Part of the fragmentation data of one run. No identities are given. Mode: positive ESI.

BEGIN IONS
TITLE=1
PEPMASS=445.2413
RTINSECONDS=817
86.1019 7
90.9758 8
226.9570 8
291.1375 6
399.2334 9
399.2681 8
442.4920 7
443.2970 18
443.3355 12
445.2421 100
END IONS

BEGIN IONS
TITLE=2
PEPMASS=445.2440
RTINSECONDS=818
80.9471 9
184.8899 8
206.8960 12
216.9201 9
226.9507 7
400.2479 7
443.3007 9
443.3335 10
443.4052 7
445.2419 100
END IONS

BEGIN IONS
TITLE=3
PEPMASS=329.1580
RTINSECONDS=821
90.9791 40
135.0039 12
158.9658 13
162.9120 8
261.0519 10
263.9010 8
284.1608 10
289.9752 11
327.4004 12
329.1606 100
END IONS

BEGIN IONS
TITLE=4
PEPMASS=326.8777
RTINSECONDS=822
90.9772 100
158.9651 77
190.8976 16
216.9059 18
233.9001 47
261.8985 61
279.8846 28
325.1374 17
325.1647 21
325.3276 17
END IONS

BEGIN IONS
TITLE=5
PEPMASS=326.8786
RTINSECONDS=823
90.9583 16
90.9766 100
158.9631 96
181.0977 20
203.8943 20
210.8882 21
237.8988 17
261.8915 33
286.9851 19
307.2478 17
END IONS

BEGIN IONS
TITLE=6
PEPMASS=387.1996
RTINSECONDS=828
80.9506 19
122.9860 8
146.1455 12
317.0109 13
341.1863 10
385.1491 11
385.2142 13
385.2549 76
385.2929 17
387.1992 100
END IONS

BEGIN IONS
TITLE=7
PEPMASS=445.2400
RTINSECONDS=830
80.9488 17
90.9790 20
186.9990 6
216.9281 8
218.9161 8
226.1216 7
342.2026 6
390.0006 7
443.3194 11
445.2420 100
END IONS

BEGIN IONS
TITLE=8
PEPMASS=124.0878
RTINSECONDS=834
83.0603 4
124.0875 100
END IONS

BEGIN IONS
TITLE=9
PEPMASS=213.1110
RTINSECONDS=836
130.0832 11
170.1918 8
213.1149 100
END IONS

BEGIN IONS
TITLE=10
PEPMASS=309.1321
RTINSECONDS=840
81.0732 9
82.9463 24
90.9772 13
132.9877 9
140.0703 10
140.9250 10
199.0079 8
202.8984 9
306.8152 11
309.1337 100
END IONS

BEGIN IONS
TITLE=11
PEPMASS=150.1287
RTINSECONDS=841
80.9488 18
122.0972 7
133.0824 12
150.1306 100
END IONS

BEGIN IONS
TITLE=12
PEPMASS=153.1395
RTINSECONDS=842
108.0561 4
113.0920 2
133.9298 4
135.9247 3
153.1408 100
END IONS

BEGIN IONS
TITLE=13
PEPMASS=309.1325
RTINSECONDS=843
82.9455 19
140.9066 23
142.9000 10
160.9183 12
184.9834 12
228.1889 11
241.0878 17
249.1618 11
251.1268 10
309.1316 100
END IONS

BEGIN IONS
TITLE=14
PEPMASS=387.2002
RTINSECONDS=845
80.8822 6
82.9422 10
90.9749 9
135.0049 9
216.9204 7
218.9212 6
327.0037 6
374.7525 7
385.2566 40
387.2014 100
END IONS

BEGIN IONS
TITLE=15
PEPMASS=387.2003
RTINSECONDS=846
80.9472 10
98.1073 6
177.0153 5
177.1352 5
216.9242 9
296.3338 4
316.9871 4
385.1037 4
385.2581 37
387.1999 100
END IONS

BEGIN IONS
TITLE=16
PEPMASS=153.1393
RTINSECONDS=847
152.0954 9
152.1185 5
153.0770 10
153.1027 18
153.1402 100
END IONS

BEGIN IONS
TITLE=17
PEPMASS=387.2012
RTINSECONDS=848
80.9484 11
82.9470 10
90.9758 11
162.9073 8
216.9294 14
218.9177 20
341.1904 15
385.2571 57
385.3148 8
387.2007 100
END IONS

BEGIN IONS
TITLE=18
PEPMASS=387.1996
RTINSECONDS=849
90.9776 20
216.9251 8
218.9228 10
220.9453 9
341.1897 22
342.1959 12
385.2105 8
385.2588 43
385.3063 12
387.2003 100
END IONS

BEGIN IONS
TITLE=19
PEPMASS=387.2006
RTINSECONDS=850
80.9473 12
184.8928 13
214.1552 10
216.9227 8
218.9190 13
283.1568 8
339.3553 8
341.1983 19
385.2562 75
387.2009 100
END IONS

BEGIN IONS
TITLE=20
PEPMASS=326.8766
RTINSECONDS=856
90.9769 100
158.9659 78
233.8957 16
235.8943 15
246.8771 10
261.1103 10
261.8956 17
284.9145 17
286.9062 14
326.8747 11
END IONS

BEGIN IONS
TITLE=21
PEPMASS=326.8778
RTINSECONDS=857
90.9788 100
117.9567 12
158.9651 76
206.8933 12
209.9110 12
243.8874 13
261.9006 36
284.9180 21
308.2471 12
325.1059 12
END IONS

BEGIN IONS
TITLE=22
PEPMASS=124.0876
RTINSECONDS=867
115.9635 2
124.0884 100
END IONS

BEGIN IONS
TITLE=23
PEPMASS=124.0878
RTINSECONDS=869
75.9283 2
82.9463 2
83.0606 1
124.0875 100
END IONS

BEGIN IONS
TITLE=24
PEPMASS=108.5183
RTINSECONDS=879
86.9912 43
87.0048 31
96.0004 33
97.0083 46
98.0149 100
106.0164 65
END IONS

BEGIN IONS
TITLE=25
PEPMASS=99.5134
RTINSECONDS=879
74.9373 6
87.0039 9
88.0050 33
89.0027 10
94.9535 4
97.0119 100
98.0088 21
END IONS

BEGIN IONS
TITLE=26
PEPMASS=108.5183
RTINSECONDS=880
86.0051 10
87.0058 56
88.0064 8
89.0043 13
95.0096 6
96.0094 56
97.0115 19
98.0145 100
105.0154 12
106.0139 7
END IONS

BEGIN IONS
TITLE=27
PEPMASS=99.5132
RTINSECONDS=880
74.9388 9
87.0064 7
88.0061 22
96.0091 7
97.0106 100
98.0094 29
END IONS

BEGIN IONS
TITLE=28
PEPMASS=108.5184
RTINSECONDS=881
78.0003 25
82.0186 11
87.0059 100
88.0034 20
90.8895 11
96.0109 62
97.0110 31
97.9540 13
98.0140 85
105.0153 19
END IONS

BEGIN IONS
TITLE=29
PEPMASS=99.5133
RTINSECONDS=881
74.9391 4
87.0049 38
88.0044 25
89.0037 7
90.9452 5
92.9483 6
93.1074 5
96.0101 53
97.0096 100
97.1036 5
END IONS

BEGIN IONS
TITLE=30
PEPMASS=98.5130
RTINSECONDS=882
74.9370 8
77.9968 9
82.9959 5
87.0056 100
88.0032 17
96.0100 94
97.0104 61
END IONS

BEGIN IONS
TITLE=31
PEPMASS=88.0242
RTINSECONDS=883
86.5066 100
END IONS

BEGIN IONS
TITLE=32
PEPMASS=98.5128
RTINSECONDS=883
78.0023 7
79.0203 4
86.0075 7
87.0049 100
88.0073 11
90.9474 7
95.0124 8
96.0107 50
97.0093 6
END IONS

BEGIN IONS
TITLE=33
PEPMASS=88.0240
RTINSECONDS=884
86.0096 100
END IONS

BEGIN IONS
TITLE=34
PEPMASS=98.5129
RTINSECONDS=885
85.9518 4
87.0051 73
88.0058 7
89.9509 4
90.0109 8
95.0158 7
96.0104 100
96.9836 5
97.0101 18
END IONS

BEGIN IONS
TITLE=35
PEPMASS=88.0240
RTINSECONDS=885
86.0072 100
88.0246 21
END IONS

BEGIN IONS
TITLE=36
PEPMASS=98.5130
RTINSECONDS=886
86.0058 10
87.0047 100
88.0062 7
89.0097 5
95.0099 14
96.0095 94
97.0110 15
END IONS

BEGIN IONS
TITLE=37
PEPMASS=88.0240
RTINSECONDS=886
74.9420 39
86.0061 100
END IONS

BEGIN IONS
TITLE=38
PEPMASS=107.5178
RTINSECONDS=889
77.0028 35
84.0167 23
86.0068 100
88.9489 23
90.9029 13
90.9505 15
95.0119 87
96.0047 20
98.0140 29
99.0892 11
END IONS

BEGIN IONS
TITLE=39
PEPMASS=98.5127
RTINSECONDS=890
86.0049 5
87.0047 97
90.9470 5
95.0124 7
96.0096 100
END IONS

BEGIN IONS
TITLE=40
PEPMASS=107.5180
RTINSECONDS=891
82.0167 18
86.0065 100
87.0017 22
95.0135 11
96.0109 37
97.0092 20
97.9545 20
98.0133 47
102.9443 19
END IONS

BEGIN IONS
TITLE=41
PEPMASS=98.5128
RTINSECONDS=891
77.9999 13
86.0068 8
87.0052 89
90.9482 4
95.0141 8
96.0101 100
END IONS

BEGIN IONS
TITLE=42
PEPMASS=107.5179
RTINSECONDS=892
75.0099 30
82.9809 26
86.0058 56
87.0052 100
93.0205 28
95.0140 78
96.0135 45
97.0314 27
104.0194 36
105.0140 26
END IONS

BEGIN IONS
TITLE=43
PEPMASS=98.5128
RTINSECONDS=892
78.0003 5
86.0072 5
87.0048 100
90.9470 5
95.0122 8
96.0102 99
97.0108 7
END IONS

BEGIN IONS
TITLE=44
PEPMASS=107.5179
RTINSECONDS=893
78.0866 8
78.9972 7
86.0070 100
87.0037 12
87.9701 5
93.0188 10
95.0135 28
96.0097 42
99.0127 8
99.9501 8
END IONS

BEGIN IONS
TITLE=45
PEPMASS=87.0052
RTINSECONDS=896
77.0015 2
78.0000 10
84.9623 3
87.0048 100
END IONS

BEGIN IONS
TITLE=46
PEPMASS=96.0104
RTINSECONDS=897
86.0075 12
87.0051 100
90.9482 8
96.0109 54
END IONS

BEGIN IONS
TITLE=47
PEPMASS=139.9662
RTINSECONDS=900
97.9706 64
99.9504 18
113.9652 100
115.9786 36
118.9458 38
118.9648 12
126.9722 11
127.9773 12
131.9749 72
136.9534 11
END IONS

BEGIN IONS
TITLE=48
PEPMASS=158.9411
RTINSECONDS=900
90.9491 88
97.9711 73
113.9632 100
114.9717 52
128.9522 34
131.9743 70
135.9469 52
141.9581 24
146.9621 59
153.9557 63
END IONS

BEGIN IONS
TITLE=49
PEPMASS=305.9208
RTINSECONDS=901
127.8626 19
157.1146 17
208.8790 25
226.8911 27
235.8620 20
246.8638 28
253.8778 100
276.8909 33
281.8739 20
282.8790 69
END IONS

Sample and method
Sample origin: Mus musculus
Instrument: maXis
Preparation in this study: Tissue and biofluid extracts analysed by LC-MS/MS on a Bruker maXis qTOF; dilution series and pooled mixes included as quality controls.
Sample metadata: treatment: poly I:C, no Streptococcus; material: serum
Data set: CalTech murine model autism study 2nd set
